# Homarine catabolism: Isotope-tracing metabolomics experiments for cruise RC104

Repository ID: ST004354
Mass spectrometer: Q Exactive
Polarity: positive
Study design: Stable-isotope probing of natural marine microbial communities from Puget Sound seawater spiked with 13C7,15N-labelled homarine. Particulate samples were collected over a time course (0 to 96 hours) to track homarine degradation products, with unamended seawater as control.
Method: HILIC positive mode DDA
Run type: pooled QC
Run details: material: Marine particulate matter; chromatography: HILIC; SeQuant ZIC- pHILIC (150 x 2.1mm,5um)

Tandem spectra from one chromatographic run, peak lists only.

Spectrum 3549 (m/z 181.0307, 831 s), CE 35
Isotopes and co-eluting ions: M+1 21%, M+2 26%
mz;RelativeIntensity
116.989;8
134.999;100
153.009;98
158.015;36
176.025;51

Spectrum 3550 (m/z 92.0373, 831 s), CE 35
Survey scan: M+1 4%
mz;RelativeIntensity
52.019;100
56.941;11
65.027;13
66.022;19

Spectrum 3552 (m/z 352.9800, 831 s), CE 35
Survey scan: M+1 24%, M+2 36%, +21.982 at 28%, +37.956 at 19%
mz;RelativeIntensity
57.050;10
60.050;10
192.989;100
211.000;79
216.006;78
219.942;10
229.939;9
234.016;60
239.022;29
239.893;9

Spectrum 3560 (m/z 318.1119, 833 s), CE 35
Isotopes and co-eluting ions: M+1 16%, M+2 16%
mz;RelativeIntensity
248.044;39
254.033;23
270.064;20
272.044;16
272.080;17
288.075;17
290.091;74
295.096;74
313.107;100
318.112;18

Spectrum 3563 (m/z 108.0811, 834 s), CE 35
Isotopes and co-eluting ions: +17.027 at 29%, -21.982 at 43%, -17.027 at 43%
mz;RelativeIntensity
79.898;2
86.919;2
108.081;100

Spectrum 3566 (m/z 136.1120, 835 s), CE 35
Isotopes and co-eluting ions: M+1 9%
mz;RelativeIntensity
121.089;2
136.112;100

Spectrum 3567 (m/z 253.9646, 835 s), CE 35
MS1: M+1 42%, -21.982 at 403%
mz;RelativeIntensity
73.056;6
76.902;6
149.180;6
212.938;100
217.046;15
217.059;17
228.959;6
230.949;89
248.947;85
253.965;17

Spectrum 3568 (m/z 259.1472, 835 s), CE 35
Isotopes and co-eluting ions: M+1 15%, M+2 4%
mz;RelativeIntensity
70.076;10
120.149;12
139.879;10
194.951;12
209.968;18
212.961;21
212.976;100
217.159;11
235.992;93
253.978;8

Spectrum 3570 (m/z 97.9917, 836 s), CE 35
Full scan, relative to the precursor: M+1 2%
mz;RelativeIntensity
56.966;100

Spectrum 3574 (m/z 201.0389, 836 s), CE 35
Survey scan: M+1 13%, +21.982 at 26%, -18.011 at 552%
mz;RelativeIntensity
136.959;22
136.996;69
153.010;16
154.969;51
155.007;81
160.012;74
176.025;19
178.005;17
178.023;100
195.988;28

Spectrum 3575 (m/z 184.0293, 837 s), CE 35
mz;RelativeIntensity
86.097;45
119.988;19
125.000;38
136.996;31
137.998;100
155.007;36
156.008;88
161.013;32
161.041;24
179.024;46

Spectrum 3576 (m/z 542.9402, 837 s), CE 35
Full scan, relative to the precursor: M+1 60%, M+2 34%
mz;RelativeIntensity
104.002;20
226.930;21
250.980;100
273.996;31
290.158;22
291.960;55
303.209;20
336.115;20
396.717;20
404.111;19

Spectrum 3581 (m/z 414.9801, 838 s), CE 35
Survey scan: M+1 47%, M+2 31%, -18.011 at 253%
mz;RelativeIntensity
119.086;72
233.971;32
251.981;100
252.978;21
254.976;27
274.997;36
292.958;29
318.218;19
381.664;21
391.929;24

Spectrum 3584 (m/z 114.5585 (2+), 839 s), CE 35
mz;RelativeIntensity
55.055;9
69.071;18
72.081;100
79.055;19
96.081;13
98.097;12
132.966;16
150.977;42
168.987;8
218.483;24

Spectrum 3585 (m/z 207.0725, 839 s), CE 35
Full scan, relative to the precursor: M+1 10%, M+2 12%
mz;RelativeIntensity
73.042;13
100.025;31
118.035;15
120.014;18
143.030;100
155.066;11
161.041;35
166.046;19
185.886;11
198.971;21

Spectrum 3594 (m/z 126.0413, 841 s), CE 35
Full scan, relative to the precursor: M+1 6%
mz;RelativeIntensity
85.051;18
101.025;83
102.022;100
103.026;88
109.005;36
119.036;54
120.015;17
120.033;83
121.015;85
121.036;64

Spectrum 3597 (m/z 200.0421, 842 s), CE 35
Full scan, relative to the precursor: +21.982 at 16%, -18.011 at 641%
mz;RelativeIntensity
102.055;10
136.000;46
150.977;26
152.974;19
153.009;14
154.010;67
159.016;50
176.025;12
177.026;100
194.987;89

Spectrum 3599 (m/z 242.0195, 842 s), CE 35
mz;RelativeIntensity
194.987;18
195.988;100
210.965;7
212.997;17
213.998;83
214.125;33
214.138;10
218.966;29
219.004;43
237.014;38

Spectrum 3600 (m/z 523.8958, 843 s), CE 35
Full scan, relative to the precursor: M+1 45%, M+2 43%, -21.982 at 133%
mz;RelativeIntensity
73.021;19
141.024;18
174.995;21
226.932;28
230.049;19
242.100;21
249.291;22
272.961;100
386.898;19
404.907;26

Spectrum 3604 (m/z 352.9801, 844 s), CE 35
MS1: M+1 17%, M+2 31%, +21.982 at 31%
mz;RelativeIntensity
73.007;9
73.080;12
83.884;10
192.990;94
211.000;100
216.005;100
234.016;70
239.022;39
271.216;12
301.975;35

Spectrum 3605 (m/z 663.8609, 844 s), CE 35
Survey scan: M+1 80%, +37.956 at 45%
mz;RelativeIntensity
146.984;33
218.748;100
288.926;75
306.937;67
327.078;38
379.347;29
394.917;30
439.203;46
495.267;45
607.392;31

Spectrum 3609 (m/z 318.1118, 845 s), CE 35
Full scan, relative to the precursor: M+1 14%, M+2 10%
mz;RelativeIntensity
214.252;17
248.044;43
254.033;25
270.064;19
272.044;16
288.075;17
290.090;78
295.096;76
313.106;100
318.112;17

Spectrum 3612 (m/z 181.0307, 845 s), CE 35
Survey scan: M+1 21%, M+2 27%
mz;RelativeIntensity
116.989;7
134.999;100
153.009;99
158.015;35
176.025;52

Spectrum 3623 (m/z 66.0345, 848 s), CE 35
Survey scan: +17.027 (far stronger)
mz;RelativeIntensity
60.935;3
63.521;4
66.035;100

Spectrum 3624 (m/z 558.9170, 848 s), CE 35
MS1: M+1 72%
mz;RelativeIntensity
64.887;66
109.976;66
119.944;64
137.057;67
193.242;76
208.245;62
226.228;76
289.927;100
296.768;68
555.575;80

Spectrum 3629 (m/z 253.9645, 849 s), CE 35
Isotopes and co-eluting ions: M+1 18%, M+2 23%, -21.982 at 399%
mz;RelativeIntensity
92.085;5
212.938;96
214.040;30
214.053;38
230.949;100
248.947;69
253.964;15

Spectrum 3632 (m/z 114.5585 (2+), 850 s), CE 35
mz;RelativeIntensity
69.071;24
70.066;17
72.081;100
79.055;13
96.081;19
98.097;14
132.966;23
150.977;44
168.987;17
220.583;17

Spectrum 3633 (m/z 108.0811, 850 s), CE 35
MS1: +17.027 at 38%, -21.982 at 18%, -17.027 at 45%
mz;RelativeIntensity
62.053;2
70.053;2
73.089;3
104.082;2
108.081;100

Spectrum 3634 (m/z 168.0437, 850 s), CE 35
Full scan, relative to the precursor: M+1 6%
mz;RelativeIntensity
84.012;8
102.022;73
120.033;61
122.012;32
140.022;16
143.049;6
145.028;100
163.020;8
163.038;34
168.044;14

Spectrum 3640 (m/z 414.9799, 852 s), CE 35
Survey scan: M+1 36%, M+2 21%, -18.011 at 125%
mz;RelativeIntensity
73.083;22
119.086;82
147.969;18
204.130;22
236.133;20
251.980;100
274.996;35
292.958;36
340.110;21

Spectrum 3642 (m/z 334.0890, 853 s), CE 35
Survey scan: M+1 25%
mz;RelativeIntensity
72.039;8
170.997;6
270.048;11
286.043;13
288.058;100
306.068;85
311.074;20
329.085;12

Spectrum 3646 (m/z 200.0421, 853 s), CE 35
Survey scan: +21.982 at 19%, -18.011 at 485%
mz;RelativeIntensity
134.999;11
136.000;67
150.977;18
152.974;15
154.010;78
159.009;11
159.016;71
177.026;100
182.031;12
194.987;76

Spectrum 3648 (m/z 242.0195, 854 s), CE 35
mz;RelativeIntensity
194.987;20
195.988;97
212.998;15
213.998;100
218.003;7
218.966;31
219.004;58
236.994;6
237.015;42
242.020;10

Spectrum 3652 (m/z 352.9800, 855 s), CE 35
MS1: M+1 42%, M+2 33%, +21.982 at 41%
mz;RelativeIntensity
73.058;10
192.989;100
211.000;78
216.006;90
216.137;62
234.016;54
239.021;29
301.998;15
319.087;10
326.884;12

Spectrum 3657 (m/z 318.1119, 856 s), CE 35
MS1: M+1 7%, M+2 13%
mz;RelativeIntensity
248.044;42
254.033;22
270.064;16
272.044;12
272.080;12
288.075;13
290.090;64
295.096;65
313.106;100
318.112;17

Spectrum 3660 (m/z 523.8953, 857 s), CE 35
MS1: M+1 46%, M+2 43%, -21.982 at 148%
mz;RelativeIntensity
121.152;20
272.962;100
386.895;43
407.744;26
426.422;20
480.386;23
509.041;25
521.033;23

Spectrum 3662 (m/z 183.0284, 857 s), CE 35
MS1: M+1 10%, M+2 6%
mz;RelativeIntensity
136.996;80
154.010;5
155.007;100
160.012;32
178.023;50

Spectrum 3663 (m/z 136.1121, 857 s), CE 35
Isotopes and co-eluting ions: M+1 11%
mz;RelativeIntensity
121.089;2
136.112;100

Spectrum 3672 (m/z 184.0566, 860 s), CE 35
mz;RelativeIntensity
86.097;31
119.988;28
125.000;27
136.996;26
137.998;100
155.007;40
156.008;81
161.014;33
161.041;30
179.024;47

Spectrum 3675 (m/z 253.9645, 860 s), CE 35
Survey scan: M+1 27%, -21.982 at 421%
mz;RelativeIntensity
67.074;5
212.938;90
230.949;100
248.947;74
253.965;12

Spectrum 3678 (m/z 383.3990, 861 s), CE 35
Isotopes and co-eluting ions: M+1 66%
mz;RelativeIntensity
158.123;26
193.133;31
248.947;35
266.957;100
267.959;33
289.928;25
289.974;23
290.923;33
297.090;31
308.935;34

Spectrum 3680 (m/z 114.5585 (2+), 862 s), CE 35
mz;RelativeIntensity
69.071;13
72.081;100
79.055;15
96.081;13
98.097;15
132.966;20
150.976;45
168.987;9
220.564;10
220.575;9

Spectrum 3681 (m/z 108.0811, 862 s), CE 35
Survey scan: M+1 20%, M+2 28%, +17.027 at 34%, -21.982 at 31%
mz;RelativeIntensity
55.086;2
69.965;2
72.969;2
72.973;2
73.052;2
108.081;100

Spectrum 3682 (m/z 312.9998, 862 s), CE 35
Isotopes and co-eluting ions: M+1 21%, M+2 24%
mz;RelativeIntensity
91.055;100
134.999;45
149.023;43
153.010;42
158.015;72
176.025;95
181.031;43
199.042;44
289.926;25
307.939;34

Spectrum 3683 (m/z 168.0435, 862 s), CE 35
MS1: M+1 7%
mz;RelativeIntensity
84.012;7
102.022;79
120.033;59
122.012;30
125.038;6
140.022;17
145.028;100
163.020;8
163.038;38
168.044;14

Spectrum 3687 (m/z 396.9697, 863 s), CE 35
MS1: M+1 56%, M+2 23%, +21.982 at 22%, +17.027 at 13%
mz;RelativeIntensity
96.898;31
175.817;28
192.990;92
211.000;68
216.005;95
217.913;100
217.926;58
234.016;72
271.750;38
326.886;35

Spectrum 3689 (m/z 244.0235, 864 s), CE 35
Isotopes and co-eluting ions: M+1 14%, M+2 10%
mz;RelativeIntensity
100.025;40
118.035;30
179.981;41
197.992;100
202.997;18
215.957;24
221.008;21
233.967;20
238.935;10
238.973;18

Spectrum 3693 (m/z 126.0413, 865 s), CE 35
mz;RelativeIntensity
85.052;15
100.025;10
101.025;73
102.022;100
103.026;62
109.005;22
119.036;42
120.033;69
121.015;71
121.036;54

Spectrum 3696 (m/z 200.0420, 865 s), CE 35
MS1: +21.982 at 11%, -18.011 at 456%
mz;RelativeIntensity
134.999;15
136.000;78
140.119;13
150.976;45
153.010;23
154.010;84
159.016;73
177.026;100
194.924;61
194.987;54

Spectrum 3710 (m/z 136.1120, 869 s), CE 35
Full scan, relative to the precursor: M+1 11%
mz;RelativeIntensity
121.089;2
136.112;100

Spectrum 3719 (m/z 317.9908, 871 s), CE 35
mz;RelativeIntensity
215.756;19
248.044;52
254.034;20
270.064;20
272.044;18
272.080;20
288.075;24
290.090;74
295.096;74
313.107;100

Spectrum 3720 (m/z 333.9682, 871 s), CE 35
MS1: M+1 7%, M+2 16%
mz;RelativeIntensity
55.058;18
67.096;13
209.762;18
269.926;23
288.058;93
306.068;100

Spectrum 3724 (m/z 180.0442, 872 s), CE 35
mz;RelativeIntensity
56.966;23
82.014;9
97.992;7
100.025;100
116.002;18
118.035;70
123.041;7
134.013;33
152.023;8
174.976;10

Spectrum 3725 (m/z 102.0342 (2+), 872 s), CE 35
mz;RelativeIntensity
56.966;93
58.066;19
60.958;100
67.511;38
74.061;39
74.097;29
76.516;16
79.019;82
88.024;69
90.526;21

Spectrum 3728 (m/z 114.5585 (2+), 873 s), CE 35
mz;RelativeIntensity
69.071;23
70.066;12
72.081;100
73.678;9
79.055;23
86.084;9
96.081;13
123.638;9
150.976;12
216.062;56

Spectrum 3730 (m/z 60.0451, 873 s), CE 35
mz;RelativeIntensity
60.045;85
60.058;33
60.064;100

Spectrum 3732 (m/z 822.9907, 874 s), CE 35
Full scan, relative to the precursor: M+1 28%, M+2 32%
mz;RelativeIntensity
133.028;85
230.995;28
248.022;100
345.988;11
363.015;59
478.009;10

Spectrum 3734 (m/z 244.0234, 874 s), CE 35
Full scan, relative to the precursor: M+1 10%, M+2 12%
mz;RelativeIntensity
82.014;15
100.025;37
118.035;12
179.981;49
197.992;100
202.997;14
221.008;17

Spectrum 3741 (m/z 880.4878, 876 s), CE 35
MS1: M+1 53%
mz;RelativeIntensity
133.028;94
230.995;27
248.022;100
271.915;7
345.990;6
363.016;31
379.773;9
478.009;8
593.003;14
707.999;26

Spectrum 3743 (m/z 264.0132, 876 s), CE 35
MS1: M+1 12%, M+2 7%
mz;RelativeIntensity
120.014;40
138.024;24
179.981;26
194.946;30
197.008;24
197.992;59
199.952;24
214.187;32
214.200;100
217.999;47

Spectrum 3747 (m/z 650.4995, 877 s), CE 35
mz;RelativeIntensity
82.021;7
83.898;6
133.028;100
220.010;11
230.995;22
248.022;86
363.015;34
478.008;27
547.591;7
556.374;6

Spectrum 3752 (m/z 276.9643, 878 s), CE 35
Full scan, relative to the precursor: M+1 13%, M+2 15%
mz;RelativeIntensity
82.014;6
100.025;16
155.981;10
173.992;22
178.997;36
179.981;56
197.008;29
197.992;100
217.033;24
235.188;36

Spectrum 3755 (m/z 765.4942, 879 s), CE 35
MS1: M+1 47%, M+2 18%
mz;RelativeIntensity
133.028;100
230.995;25
248.022;75
363.016;20
478.010;14
593.005;23

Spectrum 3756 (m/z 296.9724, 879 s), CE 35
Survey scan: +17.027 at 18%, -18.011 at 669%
mz;RelativeIntensity
57.952;21
57.965;23
60.045;100
199.005;23
199.989;41
217.015;28
218.000;73
226.917;25
275.173;22
280.198;23

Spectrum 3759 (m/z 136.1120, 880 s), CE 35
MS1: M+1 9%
mz;RelativeIntensity
121.089;2
136.112;100

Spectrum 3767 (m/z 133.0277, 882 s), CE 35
mz;RelativeIntensity
57.996;77
76.718;84
86.562;96
92.003;100
94.800;88
99.873;82
116.482;88
123.686;81

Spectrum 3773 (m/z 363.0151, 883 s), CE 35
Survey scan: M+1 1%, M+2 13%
mz;RelativeIntensity
116.001;5
133.028;100
217.756;22
230.995;5
232.967;5
237.973;5

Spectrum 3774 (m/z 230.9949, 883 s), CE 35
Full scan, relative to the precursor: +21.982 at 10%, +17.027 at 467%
mz;RelativeIntensity
50.932;78
52.036;81
65.064;77
158.027;100

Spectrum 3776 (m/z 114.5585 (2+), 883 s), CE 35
mz;RelativeIntensity
55.055;13
69.071;27
70.066;13
72.081;100
79.055;27
96.081;29
97.085;10
98.097;11
109.503;9
219.569;32

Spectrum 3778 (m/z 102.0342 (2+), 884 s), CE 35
mz;RelativeIntensity
56.966;92
60.958;65
67.511;33
70.013;11
74.061;37
74.097;25
76.516;26
79.018;100
88.024;62
90.526;16

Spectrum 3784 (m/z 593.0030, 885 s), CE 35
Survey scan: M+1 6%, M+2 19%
mz;RelativeIntensity
133.028;100
230.995;33
248.022;96
363.016;7

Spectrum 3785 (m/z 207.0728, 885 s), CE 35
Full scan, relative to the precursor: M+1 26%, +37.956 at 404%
mz;RelativeIntensity
84.012;10
100.025;15
102.022;100
118.035;9
120.033;58
143.030;20
161.041;10
183.974;52
201.985;93
201.994;18

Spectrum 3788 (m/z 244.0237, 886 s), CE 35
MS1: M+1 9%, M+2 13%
mz;RelativeIntensity
82.014;15
100.025;34
118.035;12
179.981;46
197.992;100
202.997;15
221.008;15

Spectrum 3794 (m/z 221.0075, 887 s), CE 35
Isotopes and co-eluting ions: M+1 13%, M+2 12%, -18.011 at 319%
mz;RelativeIntensity
100.025;34
118.035;42
136.046;21
179.981;43
192.949;9
197.992;100
202.997;8
214.192;14
216.002;37
221.008;9

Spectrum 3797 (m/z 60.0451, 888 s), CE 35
mz;RelativeIntensity
60.045;94
60.058;33
60.064;100

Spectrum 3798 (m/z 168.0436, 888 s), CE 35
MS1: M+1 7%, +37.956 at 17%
mz;RelativeIntensity
84.012;8
102.022;79
120.033;59
122.012;33
125.038;7
140.022;16
145.028;100
163.020;7
163.038;33
168.044;10

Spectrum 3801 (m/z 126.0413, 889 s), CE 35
mz;RelativeIntensity
85.051;27
101.026;73
102.022;88
103.026;84
109.005;19
116.106;17
119.036;79
120.033;85
121.015;100
121.036;55

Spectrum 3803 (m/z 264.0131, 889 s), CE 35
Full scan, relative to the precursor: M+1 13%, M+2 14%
mz;RelativeIntensity
120.014;56
138.025;30
178.997;29
179.981;44
194.946;33
197.007;31
197.991;100
199.989;29
216.058;88
217.999;64

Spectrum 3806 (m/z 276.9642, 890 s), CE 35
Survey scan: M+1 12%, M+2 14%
mz;RelativeIntensity
82.014;8
100.025;19
155.981;10
173.992;23
178.997;34
179.981;56
197.008;41
197.992;100
217.035;35
235.189;48

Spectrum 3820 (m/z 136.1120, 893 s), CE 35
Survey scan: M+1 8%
mz;RelativeIntensity
121.089;2
136.112;100

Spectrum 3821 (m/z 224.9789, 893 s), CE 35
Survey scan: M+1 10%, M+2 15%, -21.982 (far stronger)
mz;RelativeIntensity
96.081;20
134.999;29
153.009;30
158.015;38
176.025;43
178.947;37
196.958;45
201.963;100
216.267;16
219.974;57

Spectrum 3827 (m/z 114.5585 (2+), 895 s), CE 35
mz;RelativeIntensity
55.055;16
69.071;22
70.066;14
71.069;13
72.081;100
79.055;25
96.081;20
150.977;16
217.580;22
217.593;16

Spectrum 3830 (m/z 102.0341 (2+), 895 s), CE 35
mz;RelativeIntensity
56.966;68
58.066;16
60.958;100
67.511;41
74.061;45
74.097;31
76.516;16
79.019;89
88.024;70
97.008;13

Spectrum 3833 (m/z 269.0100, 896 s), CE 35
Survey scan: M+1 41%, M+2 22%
mz;RelativeIntensity
114.016;21
122.012;23
134.999;20
140.023;20
153.010;24
158.015;44
176.026;82
199.042;34
214.949;78
214.963;100

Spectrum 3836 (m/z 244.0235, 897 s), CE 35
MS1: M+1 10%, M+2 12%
mz;RelativeIntensity
82.014;16
100.025;45
118.035;13
179.981;48
197.992;100
202.997;13
221.008;16

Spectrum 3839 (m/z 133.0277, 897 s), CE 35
mz;RelativeIntensity
53.798;69
55.693;62
65.134;61
66.256;60
67.517;61
80.014;71
106.128;62
120.684;61
121.558;67
123.644;100

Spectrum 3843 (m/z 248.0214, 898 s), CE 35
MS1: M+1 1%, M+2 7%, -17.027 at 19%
mz;RelativeIntensity
95.062;37
99.974;29
102.022;72
133.028;100
183.974;48
201.985;99
204.206;36
207.057;33

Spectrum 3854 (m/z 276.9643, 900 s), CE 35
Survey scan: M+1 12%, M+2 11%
mz;RelativeIntensity
57.071;11
100.025;10
173.992;13
178.997;24
179.981;24
197.008;24
197.992;53
216.073;27
234.194;11
235.189;100

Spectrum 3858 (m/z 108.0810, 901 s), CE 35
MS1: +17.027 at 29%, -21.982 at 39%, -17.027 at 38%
mz;RelativeIntensity
59.974;2
66.892;2
77.050;2
108.081;100

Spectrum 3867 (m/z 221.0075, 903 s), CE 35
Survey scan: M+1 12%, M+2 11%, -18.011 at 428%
mz;RelativeIntensity
100.025;40
118.035;40
136.046;20
174.938;6
179.981;52
192.949;13
197.992;100
202.997;10
216.002;27
221.008;13

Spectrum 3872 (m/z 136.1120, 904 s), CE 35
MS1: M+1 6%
mz;RelativeIntensity
121.089;2
136.112;100

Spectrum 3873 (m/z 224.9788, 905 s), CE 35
mz;RelativeIntensity
96.081;21
134.999;50
153.009;60
158.015;60
176.025;79
178.947;34
179.006;16
196.958;42
201.963;100
219.974;57

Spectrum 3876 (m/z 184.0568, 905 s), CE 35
mz;RelativeIntensity
86.097;27
117.051;29
119.988;32
125.000;23
135.062;24
137.998;100
156.008;66
161.014;27
161.041;43
179.024;33

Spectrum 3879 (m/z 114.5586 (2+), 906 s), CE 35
mz;RelativeIntensity
55.055;8
69.071;18
70.066;12
72.082;100
79.055;23
96.081;19
98.097;13
132.966;15
150.977;34
218.958;25

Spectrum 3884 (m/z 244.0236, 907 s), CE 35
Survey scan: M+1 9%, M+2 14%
mz;RelativeIntensity
82.014;9
100.025;37
118.035;20
179.981;41
197.992;100
202.997;12
215.956;8
221.008;16
233.967;7
238.972;9

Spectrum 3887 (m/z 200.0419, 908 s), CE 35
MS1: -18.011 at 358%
mz;RelativeIntensity
136.000;46
150.977;30
152.974;20
153.009;16
154.010;81
159.016;63
163.039;14
177.026;100
194.925;68
194.986;27

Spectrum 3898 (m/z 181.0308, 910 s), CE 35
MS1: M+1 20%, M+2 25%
mz;RelativeIntensity
116.988;5
134.999;88
153.009;100
158.015;33
176.025;49

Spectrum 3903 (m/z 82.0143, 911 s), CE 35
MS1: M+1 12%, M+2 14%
mz;RelativeIntensity
56.966;6
58.999;5
71.030;100
77.009;10
80.035;32
82.014;9

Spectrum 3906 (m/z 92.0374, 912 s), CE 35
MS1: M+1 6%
mz;RelativeIntensity
52.019;100
65.015;8
65.027;11
67.059;7
87.919;7
92.037;11

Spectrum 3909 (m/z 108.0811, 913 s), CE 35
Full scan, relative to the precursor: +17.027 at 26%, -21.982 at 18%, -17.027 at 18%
mz;RelativeIntensity
70.085;2
72.095;2
108.081;100

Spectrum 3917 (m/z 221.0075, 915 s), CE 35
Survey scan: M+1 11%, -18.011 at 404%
mz;RelativeIntensity
100.025;37
118.035;43
136.046;20
162.099;22
174.992;15
179.981;38
192.949;18
194.940;14
197.992;100
216.003;25

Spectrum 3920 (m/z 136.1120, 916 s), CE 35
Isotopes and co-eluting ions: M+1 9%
mz;RelativeIntensity
121.089;2
136.112;100

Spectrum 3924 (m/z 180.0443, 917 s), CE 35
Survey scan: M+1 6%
mz;RelativeIntensity
56.966;41
97.992;16
100.025;29
116.002;50
118.035;19
134.012;100
134.999;32
152.023;24
153.009;43
174.992;17

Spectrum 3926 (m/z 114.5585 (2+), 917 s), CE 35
mz;RelativeIntensity
55.055;11
69.070;21
70.066;12
72.081;100
79.055;13
96.081;13
132.966;23
150.977;53
168.987;12
224.744;11

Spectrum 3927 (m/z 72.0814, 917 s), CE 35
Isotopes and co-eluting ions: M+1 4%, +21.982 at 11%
mz;RelativeIntensity
55.055;21
57.058;7
72.081;100

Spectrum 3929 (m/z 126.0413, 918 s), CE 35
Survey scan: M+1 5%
mz;RelativeIntensity
85.052;21
101.025;86
102.022;100
103.019;17
103.026;84
119.036;64
120.015;18
120.033;76
121.015;78
121.036;54

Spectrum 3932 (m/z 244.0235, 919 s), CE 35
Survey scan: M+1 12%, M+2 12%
mz;RelativeIntensity
100.025;30
118.035;26
179.981;41
197.992;100
202.997;18
215.956;14
221.008;23
233.967;15
238.935;6
238.972;12

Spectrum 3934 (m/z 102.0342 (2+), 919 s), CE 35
mz;RelativeIntensity
56.966;33
58.066;7
60.958;100
67.511;12
74.061;24
74.097;18
76.516;7
79.019;32
88.024;29
97.008;14

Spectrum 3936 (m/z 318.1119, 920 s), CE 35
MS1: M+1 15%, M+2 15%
mz;RelativeIntensity
230.033;14
248.044;49
254.033;24
270.064;18
272.044;17
288.075;19
289.924;13
290.090;75
295.096;66
313.106;100

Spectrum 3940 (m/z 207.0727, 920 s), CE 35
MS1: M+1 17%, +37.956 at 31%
mz;RelativeIntensity
70.038;11
79.892;11
100.025;37
102.022;14
118.035;21
120.033;17
143.030;100
161.041;18
201.985;19
202.022;18

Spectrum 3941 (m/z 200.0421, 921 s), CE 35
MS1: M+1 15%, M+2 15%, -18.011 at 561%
mz;RelativeIntensity
132.966;15
136.000;65
150.976;33
152.974;22
153.009;16
154.011;74
159.016;69
177.026;100
194.925;35
194.986;76

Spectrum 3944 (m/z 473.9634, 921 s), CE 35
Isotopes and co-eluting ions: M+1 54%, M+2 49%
mz;RelativeIntensity
65.050;28
134.044;27
219.137;100
266.958;29
272.946;51
290.957;48
364.776;24
428.059;34

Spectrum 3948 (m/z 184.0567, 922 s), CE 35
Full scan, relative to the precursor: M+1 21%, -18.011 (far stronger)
mz;RelativeIntensity
117.051;24
119.988;20
135.061;22
136.996;30
137.998;100
155.007;39
156.008;85
161.013;35
161.041;35
179.024;51

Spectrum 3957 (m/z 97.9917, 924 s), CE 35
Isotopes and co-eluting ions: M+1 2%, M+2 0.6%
mz;RelativeIntensity
56.966;100

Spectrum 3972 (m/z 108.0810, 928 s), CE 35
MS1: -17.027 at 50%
mz;RelativeIntensity
53.374;2
53.384;2
64.585;2
72.542;2
73.091;2
76.418;2
78.447;2
93.697;2
97.682;2
108.081;100

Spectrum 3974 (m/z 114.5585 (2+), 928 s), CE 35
mz;RelativeIntensity
69.071;20
70.066;12
72.081;100
79.055;31
96.081;15
97.065;15
132.966;31
150.976;55
168.987;15
215.151;72

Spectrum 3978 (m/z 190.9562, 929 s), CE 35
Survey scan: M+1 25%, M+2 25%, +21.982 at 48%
mz;RelativeIntensity
64.991;7
108.905;15
148.112;8
149.931;7
190.956;100

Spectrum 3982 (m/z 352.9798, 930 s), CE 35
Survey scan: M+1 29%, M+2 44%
mz;RelativeIntensity
55.058;16
69.997;17
70.083;20
73.055;18
192.989;100
211.000;81
216.005;89
232.768;17
234.016;75
239.021;23
